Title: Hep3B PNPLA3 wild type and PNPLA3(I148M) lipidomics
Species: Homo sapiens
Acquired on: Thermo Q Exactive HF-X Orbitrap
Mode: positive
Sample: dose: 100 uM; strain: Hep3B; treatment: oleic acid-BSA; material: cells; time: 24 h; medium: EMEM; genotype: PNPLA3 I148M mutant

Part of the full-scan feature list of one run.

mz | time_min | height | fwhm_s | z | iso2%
556.4422 | 21.33 | 1.2e6 | 26 | - | -
850.7852 | 21.33 | 1.0e6 | 6 | - | -
600.4679 | 21.33 | 9.9e5 | 13 | - | -
868.8239 | 21.34 | 7.7e6 | 4 | - | -
888.8376 | 21.34 | 2.4e6 | 4 | - | -
617.5505 | 21.34 | 1.7e6 | 5 | - | -
1003.8095 | 21.34 | 1.5e6 | 6 | 1 | -
383.3307 | 21.34 | 1.2e6 | 5 | - | -
282.2790 | 21.34 | 1.2e6 | 14 | - | -
1846.6828 | 21.34 | 1.1e6 | 4 | - | -
701.5824 | 21.34 | 7.2e5 | 7 | - | -
330.2636 | 21.34 | 5.2e5 | 12 | - | -
1393.2507 | 21.36 | 5.6e6 | 5 | 1 | 49
890.8158 | 21.36 | 4.5e6 | 5 | 1 | -
724.6057 | 21.36 | 3.3e6 | 13 | 1 | -
739.5759 | 21.36 | 1.3e6 | 6 | 1 | -
1038.9121 | 21.36 | 1.2e6 | 10 | - | -
1857.6785 | 21.36 | 1.2e6 | 5 | 1 | 63
1883.6924 | 21.36 | 1.0e6 | 6 | 1 | 81
1059.9144 | 21.36 | 9.0e5 | 12 | - | -
679.6340 | 21.36 | 8.2e5 | 14 | - | -
1028.9162 | 21.36 | 8.0e5 | 12 | - | -
1058.9115 | 21.36 | 7.6e5 | 11 | - | -
246.1012 | 21.36 | 6.8e5 | 13 | - | -
1541.4194 | 21.36 | 6.1e5 | 6 | - | -
1599.4058 | 21.36 | 5.1e5 | 6 | - | -
974.8730 | 21.37 | 6.4e6 | 6 | 1 | 21
1419.2653 | 21.37 | 5.0e6 | 4 | 1 | 53
939.7778 | 21.37 | 4.3e6 | 5 | 1 | -
1819.6644 | 21.37 | 2.4e6 | 5 | 1 | 66
1619.4669 | 21.37 | 2.2e6 | 5 | 1 | 67
589.5550 | 21.37 | 1.5e6 | 5 | 1 | -
927.0490 | 21.37 | 1.4e6 | 5 | - | -
1832.6655 | 21.37 | 1.3e6 | 7 | - | -
910.7537 | 21.37 | 1.2e6 | 4 | 1 | -
977.7946 | 21.37 | 1.1e6 | 5 | 1 | -
726.6911 | 21.37 | 9.7e5 | 14 | - | -
229.7082 | 21.37 | 6.1e5 | 5 | - | -
928.0643 | 21.37 | 5.6e5 | 5 | - | -
546.2851 | 21.37 | 5.4e5 | 11 | - | -
